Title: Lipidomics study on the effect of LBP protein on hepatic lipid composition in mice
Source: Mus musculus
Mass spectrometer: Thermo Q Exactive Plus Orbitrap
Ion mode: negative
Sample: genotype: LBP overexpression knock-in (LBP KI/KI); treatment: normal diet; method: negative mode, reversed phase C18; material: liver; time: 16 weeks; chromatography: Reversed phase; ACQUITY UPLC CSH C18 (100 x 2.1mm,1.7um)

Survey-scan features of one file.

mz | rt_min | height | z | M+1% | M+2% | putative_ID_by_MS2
228.049 | 0.93 | 6.7e5 | - | - | - |
337.075 | 0.93 | 6.2e5 | - | - | - |
524.078 | 0.93 | 6.0e5 | - | - | - |
451.015 | 0.93 | 5.9e5 | - | - | - |
340.898 | 0.93 | 5.3e5 | - | - | - |
301.923 | 0.93 | 4.9e5 | - | - | - |
377.083 | 0.95 | 2.2e8 | 1 | 13 | 30 |
549.163 | 0.95 | 5.4e7 | 1 | 22 | 5 |
279.037 | 0.95 | 2.6e7 | 1 | 11 | 33 |
503.158 | 0.95 | 1.2e7 | 1 | 20 | 5 |
226.994 | 0.95 | 6.6e6 | - | - | - |
512.265 | 0.95 | 2.8e6 | 1 | 32 | - |
245.041 | 0.95 | 2.6e6 | - | - | - |
283.066 | 0.95 | 1.8e6 | - | - | - |
566.154 | 0.95 | 1.2e6 | - | - | - |
321.041 | 0.95 | 1.2e6 | - | - | - |
623.096 | 0.95 | 1.0e6 | - | - | - |
489.143 | 0.95 | 7.4e5 | - | - | - |
443.138 | 0.95 | 7.2e5 | - | - | - |
563.179 | 0.95 | 6.7e5 | - | - | - |
466.120 | 0.97 | 6.4e7 | 1 | 17 | 3 |
215.031 | 0.97 | 4.3e7 | 1 | 6 | 34 |
514.281 | 0.97 | 2.8e7 | 1 | 27 | 4 |
267.071 | 0.97 | 1.7e7 | 1 | 11 | - |
243.060 | 0.97 | 1.0e7 | 1 | 11 | - |
404.102 | 0.97 | 5.8e6 | 1 | 14 | - |
368.074 | 0.97 | 5.8e6 | - | - | - |
256.057 | 0.97 | 4.1e6 | - | - | - |
383.117 | 0.97 | 2.1e6 | 1 | 22 | - |
357.052 | 0.97 | 1.5e6 | - | - | - |
258.054 | 0.97 | 1.4e6 | - | - | - |
461.044 | 0.97 | 1.3e6 | - | - | - |
845.272 | 0.97 | 1.1e6 | 1 | 38 | - |
305.010 | 0.97 | 1.1e6 | - | - | - |
702.106 | 0.97 | 7.1e5 | - | - | - |
286.976 | 0.97 | 7.1e5 | - | - | - |
553.150 | 0.97 | 6.9e5 | - | - | - |
625.095 | 0.97 | 6.7e5 | - | - | - |
858.210 | 0.97 | 6.1e5 | - | - | - |
785.147 | 0.97 | 5.7e5 | - | - | - |
856.394 | 0.97 | 5.5e5 | - | - | - |
771.237 | 0.97 | 5.2e5 | - | - | - |
367.102 | 0.99 | 3.5e7 | 1 | 13 | - |
387.112 | 0.99 | 3.1e7 | 1 | 15 | 4 |
341.106 | 0.99 | 2.2e7 | 1 | 11 | 3 |
366.106 | 0.99 | 8.4e6 | - | - | - |
455.099 | 0.99 | 7.0e6 | 1 | 17 | - |
221.065 | 0.99 | 5.8e6 | 1 | 10 | - |
617.151 | 0.99 | 4.4e6 | 1 | 18 | - |
498.286 | 0.99 | 2.8e6 | 1 | 35 | - |
450.126 | 0.99 | 2.7e6 | - | - | - |
304.068 | 0.99 | 2.6e6 | - | - | - |
293.047 | 0.99 | 2.4e6 | - | - | - |
795.177 | 0.99 | 2.0e6 | - | - | - |
487.175 | 0.99 | 1.9e6 | - | - | - |
683.220 | 0.99 | 1.7e6 | - | - | - |
289.065 | 0.99 | 1.7e6 | - | - | - |
529.155 | 0.99 | 1.5e6 | - | - | - |
470.148 | 0.99 | 1.5e6 | - | - | - |
301.542 | 0.99 | 1.4e6 | - | - | - |
271.002 | 0.99 | 1.3e6 | - | - | - |
429.122 | 0.99 | 1.2e6 | - | - | - |
218.101 | 0.99 | 1.1e6 | - | - | - |
214.047 | 0.99 | 1.1e6 | - | - | - |
445.070 | 0.99 | 9.7e5 | - | - | - |
696.159 | 0.99 | 9.7e5 | - | - | - |
534.107 | 0.99 | 8.7e5 | - | - | - |
463.041 | 0.99 | 6.0e5 | - | - | - |
471.133 | 0.99 | 5.0e5 | - | - | - |
302.099 | 0.99 | 4.9e5 | - | - | - |
633.125 | 1.01 | 4.5e6 | 1 | 21 | - |
277.071 | 1.01 | 3.9e6 | - | - | - |
333.092 | 1.01 | 2.9e6 | - | - | - |
281.086 | 1.01 | 1.8e6 | - | - | - |
460.164 | 1.01 | 1.7e6 | - | - | - |
263.075 | 1.01 | 1.1e6 | - | - | - |
550.081 | 1.01 | 1.0e6 | - | - | - |
712.134 | 1.01 | 1.0e6 | - | - | - |
289.052 | 1.01 | 7.8e5 | - | - | - |
276.075 | 1.01 | 7.8e5 | - | - | - |
425.068 | 1.01 | 7.0e5 | - | - | - |
225.059 | 1.01 | 6.6e5 | - | - | - |
327.091 | 1.01 | 5.5e5 | - | - | - |
351.032 | 1.01 | 4.1e5 | - | - | - |
284.096 | 1.01 | 3.8e5 | - | - | - |
269.086 | 1.03 | 3.6e7 | 1 | 11 | 2 |
431.138 | 1.03 | 2.8e7 | 1 | 19 | 5 |
471.073 | 1.03 | 5.0e6 | 1 | 18 | 9 |
593.190 | 1.03 | 2.1e6 | - | - | - |
310.112 | 1.03 | 1.9e6 | - | - | - |
307.082 | 1.03 | 1.3e6 | - | - | - |
409.093 | 1.03 | 9.8e5 | - | - | - |
236.019 | 1.03 | 9.6e5 | - | - | - |
539.059 | 1.03 | 8.4e5 | - | - | - |
263.039 | 1.03 | 7.4e5 | - | - | - |
701.112 | 1.03 | 6.6e5 | - | - | - |
207.967 | 1.03 | 5.6e5 | - | - | - |
445.153 | 1.03 | 4.8e5 | - | - | - |
499.125 | 1.04 | 6.6e5 | 1 | 16 | - |
555.034 | 1.04 | 5.8e5 | - | - | - |
323.096 | 1.04 | 5.1e5 | - | - | - |
717.085 | 1.04 | 4.8e5 | - | - | - |
797.178 | 1.04 | 3.6e5 | - | - | - |
251.993 | 1.04 | 3.3e5 | - | - | - |
242.174 | 1.07 | 1.1e6 | 1 | 16 | - |
515.098 | 1.07 | 7.4e5 | 1 | 18 | - |
201.036 | 1.09 | 2.7e6 | 1 | 9 | - |
230.063 | 1.09 | 3.1e5 | - | - | - |
280.906 | 1.11 | 3.9e5 | - | - | - |
264.932 | 1.11 | 3.2e5 | - | - | - |
217.010 | 1.13 | 6.8e5 | - | - | - |
364.867 | 1.13 | 3.0e5 | - | - | - |
348.893 | 1.13 | 3.0e5 | - | - | - |
464.274 | 1.18 | 3.2e5 | 1 | 28 | - |
309.169 | 1.22 | 6.3e5 | 1 | 17 | - |
293.174 | 1.24 | 7.4e5 | 1 | 18 | - | C17H25O4-
265.146 | 1.24 | 7.2e5 | 1 | 13 | - |
619.285 | 1.40 | 4.3e6 | 1 | 33 | - | LPI 20:4, C29H49O12P [M-H]-
568.265 | 1.42 | 8.2e5 | 1 | 35 | 9 |
586.312 | 1.45 | 2.9e5 | 1 | 39 | - | LPC 20:5, C28H48NO7P [M+HCOO]-
544.265 | 1.47 | 6.9e5 | 1 | 32 | 7 | C26H43NO9P-
595.286 | 1.47 | 3.0e5 | 1 | 24 | - | LPI 18:2, C27H49O12P [M-H]-
218.980 | 1.49 | 5.6e5 | - | - | - |
621.299 | 1.54 | 4.8e5 | 1 | 31 | 9 |
612.327 | 1.56 | 2.8e6 | 1 | 36 | 8 | LPC 22:6, C30H50NO7P [M+HCOO]-
680.314 | 1.61 | 3.0e5 | 1 | 31 | - |
592.263 | 1.61 | 3.0e5 | 1 | 35 | - |
656.315 | 1.63 | 3.3e5 | 1 | 35 | - | C30H52NNaO11P-
588.327 | 1.65 | 3.7e6 | 1 | 31 | 6 | LPC 20:4, C28H50NO7P [M+HCOO]-
524.275 | 1.65 | 3.0e6 | 1 | 30 | 5 | LPE 22:6, C27H44NO7P [M-H]-
538.312 | 1.65 | 1.3e6 | 1 | 26 | 5 |
564.327 | 1.70 | 5.9e6 | 1 | 31 | 7 | LPC 18:2, C26H50NO7P [M+HCOO]-
571.286 | 1.70 | 4.0e6 | 1 | 26 | 6 | LPI 16:0, C25H49O12P [M-H]-
500.275 | 1.70 | 3.8e6 | 1 | 28 | 5 |
450.260 | 1.70 | 4.0e5 | 1 | 28 | - | LPE 16:1, C21H42NO7P [M-H]-
639.273 | 1.70 | 3.4e5 | 1 | 23 | - |
632.315 | 1.72 | 6.0e5 | 1 | 34 | 8 | C28H52NNaO11P-
509.285 | 1.74 | 3.5e5 | 1 | 31 | - |
597.301 | 1.76 | 1.3e6 | 1 | 29 | 8 |
476.275 | 1.76 | 9.4e5 | 1 | 25 | - | C23H44NO7P [M-H]-
483.270 | 1.79 | 3.8e5 | 1 | 32 | - | LPG 16:0, C22H45O9P [M-H]-
590.343 | 1.83 | 6.7e5 | 1 | 35 | 10 | LPC 20:3, C28H52NO7P [M+HCOO]-
224.802 | 1.86 | 9.5e5 | - | - | - |
226.799 | 1.86 | 7.6e5 | - | - | - |
585.301 | 1.97 | 3.1e5 | 1 | 26 | - | LPI 17:0, C26H51O12P [M-H]-
738.272 | 2.06 | 4.8e5 | 1 | 34 | - |
540.327 | 2.08 | 2.9e7 | 1 | 28 | 5 |
608.315 | 2.08 | 3.3e6 | 1 | 31 | 6 |
676.301 | 2.08 | 1.3e6 | 1 | 34 | 5 |
480.306 | 2.08 | 8.4e5 | 1 | 29 | - |
256.953 | 2.08 | 7.9e5 | - | - | - |
670.285 | 2.08 | 7.5e5 | 1 | 34 | 7 |
744.288 | 2.08 | 4.7e5 | 1 | 33 | - |
530.299 | 2.08 | 4.0e5 | 1 | 31 | 34 |
806.259 | 2.08 | 3.1e5 | 1 | 42 | - |
1035.657 | 2.08 | 3.1e5 | 1 | 51 | - |
592.289 | 2.08 | 3.1e5 | 1 | 32 | - |
566.343 | 2.15 | 3.4e6 | 1 | 31 | 6 | LPC 18:1, C26H52NO7P [M+HCOO]-
452.275 | 2.17 | 7.0e6 | 1 | 23 | 4 |
634.330 | 2.17 | 3.6e5 | 1 | 33 | - |
520.262 | 2.20 | 8.2e5 | 1 | 26 | - |
599.317 | 2.29 | 1.9e7 | 1 | 31 | 7 |
478.291 | 2.29 | 2.5e6 | 1 | 25 | 3 |
735.291 | 2.29 | 6.1e5 | 1 | 34 | - |
729.274 | 2.29 | 3.6e5 | 1 | 34 | - |
797.261 | 2.29 | 3.0e5 | 1 | 29 | - |
667.304 | 2.31 | 1.5e6 | 1 | 36 | 8 |
546.278 | 2.31 | 4.0e5 | 1 | 34 | - |
803.278 | 2.31 | 3.1e5 | 1 | 37 | - |
524.296 | 2.38 | 8.1e5 | 1 | 29 | 6 | C24H47NO9P-
554.343 | 2.42 | 3.2e5 | 1 | 26 | - |
694.426 | 2.65 | 4.5e5 | 1 | 40 | 10 | C34H65NO11P-
304.912 | 2.77 | 5.6e5 | - | - | - |
568.359 | 2.93 | 7.7e6 | 1 | 30 | 7 |
636.346 | 2.93 | 1.1e6 | 1 | 32 | 8 |
704.333 | 2.93 | 4.8e5 | 1 | 40 | - |
230.954 | 2.95 | 3.4e5 | - | - | - |
480.306 | 3.09 | 6.1e6 | 1 | 26 | 4 |
548.293 | 3.09 | 9.0e5 | 1 | 30 | 6 |
616.281 | 3.11 | 3.7e5 | 1 | 33 | - |
320.884 | 4.02 | 4.3e5 | - | - | - |
235.924 | 4.14 | 8.5e5 | - | - | - |
549.164 | 4.14 | 4.6e5 | 1 | 24 | - |
367.904 | 4.14 | 4.2e5 | - | - | - |
299.917 | 4.14 | 3.0e5 | - | - | - |
465.301 | 4.18 | 2.6e6 | 1 | 32 | 3 |
533.289 | 4.18 | 4.5e5 | 1 | 39 | - |
310.929 | 4.41 | 5.5e5 | - | - | - |
440.886 | 4.61 | 3.4e5 | - | - | - |
378.916 | 4.86 | 7.4e5 | - | - | - |
446.903 | 4.86 | 5.1e5 | - | - | - |
242.942 | 4.97 | 7.6e5 | - | - | - |
736.515 | 5.29 | 4.5e5 | 1 | 53 | 17 |
865.498 | 5.91 | 8.1e5 | 1 | 55 | 19 |
316.737 | 5.98 | 1.8e6 | - | - | - |
318.735 | 5.98 | 8.4e5 | - | - | - |
605.403 | 6.12 | 7.8e5 | 1 | 34 | 9 |
817.498 | 6.36 | 4.3e5 | 1 | 52 | 11 | PG 40:8, C46H75O10P [M-H]-
604.458 | 6.52 | 6.3e5 | 1 | 41 | - |
764.546 | 6.54 | 4.9e5 | 1 | 62 | 21 |
336.856 | 6.57 | 6.1e5 | - | - | - |
855.498 | 6.86 | 3.1e5 | 1 | 53 | 14 | PI 36:5, C45H77O13P [M-H]-
248.959 | 6.88 | 6.4e5 | - | - | - |
514.890 | 6.91 | 4.2e5 | - | - | - |
831.498 | 7.02 | 3.1e5 | 1 | 41 | - |
249.976 | 7.06 | 1.0e6 | - | - | - |
336.856 | 7.06 | 3.7e5 | - | - | - |
855.498 | 7.11 | 7.4e5 | 1 | 55 | - |
881.513 | 7.11 | 3.6e5 | 1 | 46 | 15 | PI 38:6, C47H79O13P [M-H]-
819.514 | 7.24 | 6.6e5 | 1 | 45 | 16 | C46H77O10P [M-H]-
384.933 | 7.31 | 5.2e5 | - | - | - |
520.907 | 7.31 | 3.2e5 | - | - | - |
1370.772 | 7.36 | 5.7e5 | 1 | 66 | 30 |
794.505 | 7.38 | 5.7e5 | 1 | 40 | 15 |
848.540 | 7.40 | 4.5e5 | 1 | 61 | 44 | PC 38:7, C46H78NO8P [M+HCOO]-
452.920 | 7.47 | 4.6e5 | - | - | - |
822.525 | 7.49 | 3.6e5 | 1 | 45 | - | PC 36:6, C44H76NO8P [M+HCOO]-
394.888 | 7.56 | 7.7e5 | - | - | - |
326.901 | 7.56 | 4.0e5 | - | - | - |
367.904 | 7.56 | 3.4e5 | - | - | - |
881.513 | 7.58 | 5.0e6 | 1 | 49 | 17 |
949.501 | 7.58 | 7.6e5 | 1 | 54 | 18 |
588.463 | 7.58 | 6.9e5 | 1 | 35 | - |
824.540 | 7.58 | 4.9e5 | 1 | 45 | 13 | PC 36:5, C44H78NO8P [M+HCOO]-
1017.488 | 7.58 | 3.0e5 | 1 | 71 | - |
898.556 | 7.63 | 5.6e5 | 1 | 75 | 21 | PC 42:10, C50H80NO8P [M+HCOO]-
778.510 | 7.63 | 3.5e5 | 1 | 45 | - |
848.540 | 7.65 | 1.9e6 | 1 | 51 | 16 | PC 38:7, C46H78NO8P [M+HCOO]-
916.527 | 7.65 | 4.2e5 | 1 | 56 | 23 |
771.514 | 7.70 | 4.7e5 | 1 | 46 | - |
907.530 | 7.70 | 3.5e5 | 1 | 65 | 22 | PI 40:7, C49H81O13P [M-H]-
806.493 | 7.75 | 3.8e6 | 1 | 51 | 16 | PS 38:6, C44H74NO10P [M-H]-
828.475 | 7.75 | 8.4e5 | 1 | 49 | 14 |
896.462 | 7.75 | 5.5e5 | 1 | 50 | 24 |
316.946 | 7.79 | 6.8e5 | - | - | - |
798.524 | 7.84 | 3.7e5 | 1 | 57 | - | PC 34:4, C42H76NO8P [M+HCOO]-
832.509 | 7.84 | 3.0e5 | - | - | - |
857.513 | 7.88 | 4.4e7 | 1 | 52 | 15 |
925.500 | 7.88 | 4.9e6 | 1 | 55 | 17 |
993.487 | 7.88 | 2.0e6 | 1 | 49 | 17 |
265.146 | 7.88 | 9.5e5 | 1 | 11 | - |
1061.474 | 7.88 | 8.7e5 | 1 | 51 | 21 |
214.378 | 7.88 | 5.3e5 | - | - | - |
987.471 | 7.88 | 4.7e5 | 1 | 45 | - |
957.437 | 7.88 | 4.7e5 | 1 | 51 | - |
1055.458 | 7.88 | 4.5e5 | 1 | 55 | - |
1025.423 | 7.88 | 4.2e5 | 1 | 36 | - |
1129.461 | 7.88 | 4.1e5 | 1 | 58 | - |
915.472 | 7.88 | 3.6e5 | 1 | 68 | 55 |
942.542 | 7.88 | 3.3e5 | 1 | 81 | - |
1093.411 | 7.88 | 3.1e5 | 1 | 29 | - |
874.555 | 7.91 | 1.9e6 | 1 | 53 | 18 |
977.465 | 7.91 | 3.8e5 | 1 | 43 | - |
760.488 | 7.96 | 2.6e6 | 1 | 49 | 14 |
824.540 | 7.98 | 2.6e6 | 1 | 49 | 13 | PC 36:5, C44H78NO8P [M+HCOO]-
892.527 | 7.98 | 5.5e5 | 1 | 46 | - | C46H80NNaO12P-
883.529 | 8.00 | 1.4e7 | 1 | 50 | 15 |
951.517 | 8.00 | 1.9e6 | 1 | 52 | 17 |
1019.504 | 8.00 | 7.8e5 | 1 | 42 | 16 |
848.540 | 8.00 | 5.3e5 | 1 | 53 | - | PC 38:7, C46H78NO8P [M+HCOO]-
1087.491 | 8.00 | 4.1e5 | 1 | 65 | - |
774.525 | 8.02 | 1.1e6 | 1 | 44 | 13 | PC 32:2, C40H76NO8P [M+HCOO]-
1037.475 | 8.05 | 5.7e5 | 1 | 52 | - |
833.514 | 8.07 | 1.7e7 | 1 | 48 | 14 |
782.493 | 8.07 | 2.5e6 | 1 | 53 | 14 | PS 36:4, C42H74NO10P [M-H]-
901.501 | 8.07 | 2.3e6 | 1 | 51 | 15 | C44H79NaO15P-
969.488 | 8.07 | 9.8e5 | 1 | 46 | 16 |
804.475 | 8.07 | 5.4e5 | 1 | 32 | - | C42H72NNaO10P-
853.559 | 8.09 | 3.2e5 | - | - | - |
836.540 | 8.12 | 5.5e5 | 1 | 43 | - |
808.508 | 8.14 | 3.9e5 | 1 | 55 | 14 | PS 38:5, C44H76NO10P [M-H]-
800.540 | 8.16 | 5.2e6 | 1 | 52 | 14 | PC 34:3, C42H78NO8P [M+HCOO]-
859.529 | 8.16 | 4.5e6 | 1 | 46 | 16 |
868.527 | 8.16 | 1.3e6 | 1 | 55 | 17 | C44H80NNaO12P-
936.514 | 8.16 | 6.4e5 | 1 | 43 | 16 |
927.518 | 8.16 | 6.3e5 | - | - | - |
1004.502 | 8.16 | 2.9e5 | 1 | 48 | - |
850.555 | 8.21 | 5.1e6 | 1 | 52 | 16 | PC 38:6, C46H80NO8P [M+HCOO]-
918.543 | 8.21 | 1.1e6 | 1 | 56 | 19 | C48H82NNaO12P-
786.503 | 8.21 | 9.7e5 | 1 | 55 | 13 | PE 40:8, C45H74NO8P [M-H]-
986.530 | 8.21 | 5.0e5 | 1 | 52 | - |
824.540 | 8.25 | 7.2e6 | 1 | 49 | - | PC 36:5, C44H78NO8P [M+HCOO]-
892.527 | 8.25 | 1.5e6 | 1 | 54 | - | C46H80NNaO12P-
960.514 | 8.25 | 6.8e5 | 1 | 58 | - |
1028.502 | 8.25 | 3.3e5 | 1 | 53 | - |
883.529 | 8.28 | 3.0e6 | 1 | 49 | - | PI 38:5, C47H81O13P [M-H]-
736.488 | 8.28 | 2.1e6 | 1 | 44 | 14 |
804.475 | 8.28 | 5.4e5 | 1 | 51 | - |
951.517 | 8.30 | 4.3e5 | - | - | - |
760.488 | 8.32 | 5.5e5 | 1 | 52 | - | C43H72NO8P [M-H]-
745.499 | 8.35 | 2.3e6 | 1 | 39 | 10 |
813.486 | 8.35 | 3.9e5 | - | - | - |
859.529 | 8.37 | 6.6e6 | 1 | 48 | 14 |
927.517 | 8.37 | 9.9e5 | 1 | 54 | 15 |
995.504 | 8.37 | 4.5e5 | 1 | 52 | 16 |
694.426 | 8.37 | 4.3e5 | 1 | 30 | - | C34H65NO11P-
664.416 | 8.37 | 3.6e5 | 1 | 44 | - |
853.559 | 8.37 | 3.3e5 | - | - | - |
826.556 | 8.42 | 6.5e6 | 1 | 50 | 15 |
894.543 | 8.42 | 1.5e6 | 1 | 53 | 14 |
962.530 | 8.42 | 6.8e5 | 1 | 52 | 17 |
1030.517 | 8.42 | 3.0e5 | 1 | 65 | - |
748.487 | 8.44 | 5.3e5 | 1 | 45 | 13 | C42H72NO8P [M-H]-
812.542 | 8.44 | 5.0e5 | 1 | 60 | - |
871.529 | 8.46 | 3.7e6 | 1 | 53 | 14 | PI 37:4, C46H81O13P [M-H]-
885.545 | 8.46 | 1.4e6 | 1 | 55 | 17 |
939.517 | 8.46 | 5.0e5 | 1 | 55 | 16 |
808.509 | 8.46 | 3.7e5 | 1 | 56 | 15 | PS 38:5, C44H76NO10P [M-H]-
712.488 | 8.49 | 1.0e6 | 1 | 46 | 11 |
762.504 | 8.53 | 1.4e6 | 1 | 52 | 13 | C43H74NO8P [M-H]-
830.491 | 8.53 | 4.6e5 | 1 | 43 | - |
773.530 | 8.53 | 4.2e5 | 1 | 35 | - | PG 36:2, C42H79O10P [M-H]-
736.488 | 8.56 | 1.9e6 | 1 | 43 | 12 |
804.476 | 8.56 | 4.9e5 | 1 | 52 | - |
897.545 | 8.56 | 2.9e5 | 1 | 45 | - | PI 39:5, C48H83O13P [M-H]-
514.890 | 8.56 | 2.9e5 | - | - | - |
800.540 | 8.60 | 4.9e6 | 1 | 49 | 14 | PC 34:3, C42H78NO8P [M+HCOO]-
868.527 | 8.60 | 1.2e6 | 1 | 46 | - |
936.515 | 8.60 | 4.9e5 | 1 | 59 | - |
847.530 | 8.63 | 4.8e5 | - | - | - | PI 35:2, C44H81O13P [M-H]-
788.541 | 8.65 | 1.2e6 | 1 | 52 | 30 | PC 33:2, C41H78NO8P [M+HCOO]-
987.533 | 8.67 | 1.2e6 | 1 | 37 | - |
1656.111 | 8.70 | 1.2e6 | 1 | 86 | 46 |
840.527 | 8.70 | 9.4e5 | 1 | 53 | 44 |
996.485 | 8.70 | 4.6e5 | 1 | 51 | 26 |
902.517 | 8.70 | 4.3e5 | 1 | 66 | - |
1724.098 | 8.70 | 3.9e5 | 1 | 104 | 63 |
908.513 | 8.70 | 3.8e5 | - | - | - |
850.555 | 8.72 | 7.2e7 | 1 | 53 | 17 | PC 38:6, C46H80NO8P [M+HCOO]-
918.542 | 8.72 | 7.8e6 | 1 | 56 | 19 | C48H82NNaO12P-
738.503 | 8.72 | 9.1e5 | 1 | 45 | - | PE 36:4, C41H74NO8P [M-H]-
212.639 | 8.72 | 7.9e5 | 2 | 17 | - |
980.512 | 8.72 | 6.2e5 | 1 | 56 | 22 |
212.889 | 8.72 | 4.5e5 | - | - | - |
212.645 | 8.72 | 3.6e5 | 2 | 30 | - |
909.545 | 8.74 | 6.3e6 | 1 | 54 | 18 |
986.530 | 8.74 | 2.0e6 | - | - | - |
859.529 | 8.74 | 6.2e5 | 1 | 58 | - | PI 36:3, C45H81O13P [M-H]-
977.535 | 8.74 | 5.9e5 | 1 | 52 | - |
1048.500 | 8.74 | 4.5e5 | 1 | 49 | - |
301.543 | 8.74 | 3.8e5 | - | - | - |
1054.517 | 8.76 | 7.7e5 | 1 | 58 | 20 |
814.557 | 8.76 | 4.0e5 | - | - | - | PC 35:3, C43H80NO8P [M+HCOO]-
1122.502 | 8.76 | 3.1e5 | 1 | 67 | - |
876.571 | 8.81 | 7.8e6 | 1 | 51 | 16 | PC 40:7, C48H82NO8P [M+HCOO]-
944.558 | 8.81 | 1.5e6 | 1 | 53 | 16 |
1012.545 | 8.81 | 6.3e5 | 1 | 51 | - |
226.799 | 8.81 | 3.1e5 | - | - | - |
394.888 | 8.83 | 5.2e5 | - | - | - |
747.562 | 8.85 | 1.0e7 | 1 | 47 | 11 |
815.549 | 8.85 | 2.8e6 | 1 | 48 | 10 |
883.535 | 8.85 | 1.2e6 | 1 | 42 | - |
737.532 | 8.85 | 5.3e5 | 1 | 33 | - |
248.959 | 8.85 | 4.7e5 | - | - | - |
951.523 | 8.85 | 4.5e5 | 1 | 53 | - |
750.525 | 8.85 | 4.4e5 | 1 | 49 | - |
310.929 | 8.85 | 2.9e5 | - | - | - |
265.146 | 8.88 | 9.6e5 | - | - | - |
834.524 | 8.90 | 1.2e7 | 1 | 66 | 23 | PS 40:6, C46H78NO10P [M-H]-
856.506 | 8.90 | 2.4e6 | 1 | 58 | 18 |
924.494 | 8.90 | 1.4e6 | 1 | 60 | 19 |
992.481 | 8.90 | 6.1e5 | 1 | 66 | - |
902.511 | 8.90 | 5.3e5 | 1 | 85 | 38 | C47H78NNaO12P-
378.916 | 8.90 | 3.8e5 | - | - | - |
873.545 | 8.92 | 5.0e5 | 1 | 48 | 14 | PI 37:3, C46H83O13P [M-H]-
242.942 | 8.92 | 4.4e5 | - | - | - |
712.488 | 8.92 | 4.1e5 | 1 | 40 | - | PE 34:3, C39H72NO8P [M-H]-
384.933 | 8.92 | 3.2e5 | - | - | - |
918.477 | 8.92 | 3.1e5 | 1 | 48 | - |
316.737 | 8.95 | 9.9e5 | - | - | - |
318.735 | 8.95 | 4.1e5 | - | - | - |
845.530 | 8.97 | 6.0e5 | - | - | - |
776.540 | 9.00 | 7.6e6 | 1 | 44 | 11 |
830.490 | 9.00 | 3.7e6 | 1 | 49 | - |
898.476 | 9.00 | 9.0e5 | - | - | - |
224.801 | 9.00 | 5.2e5 | - | - | - |
892.460 | 9.00 | 4.2e5 | 1 | 44 | - |
762.502 | 9.02 | 5.9e7 | 1 | 48 | 13 |
1527.013 | 9.02 | 3.8e5 | - | - | - |
1672.035 | 9.02 | 3.4e5 | - | - | - |
1015.501 | 9.02 | 3.3e5 | - | - | - |
885.543 | 9.04 | 1.7e8 | 1 | 54 | 17 |
826.555 | 9.04 | 5.0e7 | 1 | 51 | 14 |
221.386 | 9.04 | 2.1e6 | 2 | 16 | - |
1667.100 | 9.04 | 1.0e6 | 1 | 80 | 47 |
221.637 | 9.04 | 1.0e6 | - | - | - |
221.393 | 9.04 | 8.4e5 | - | - | - |
1649.053 | 9.04 | 6.4e5 | 1 | 109 | 68 |
1772.088 | 9.04 | 6.1e5 | 1 | 100 | - |
206.639 | 9.04 | 5.9e5 | - | - | - |
1544.057 | 9.04 | 5.9e5 | 1 | 103 | 77 |
221.643 | 9.04 | 4.2e5 | - | - | - |
953.531 | 9.07 | 3.5e6 | 1 | 53 | 17 |
894.542 | 9.07 | 2.9e6 | 1 | 57 | 15 |
911.560 | 9.07 | 1.7e6 | 1 | 55 | - | PI 40:5, C49H85O13P [M-H]-
231.930 | 9.07 | 1.5e6 | - | - | - |
301.541 | 9.07 | 9.3e5 | - | - | - |
816.526 | 9.07 | 3.5e5 | - | - | - |
1021.519 | 9.09 | 7.1e5 | 1 | 51 | - |
962.529 | 9.09 | 5.9e5 | 1 | 56 | - |
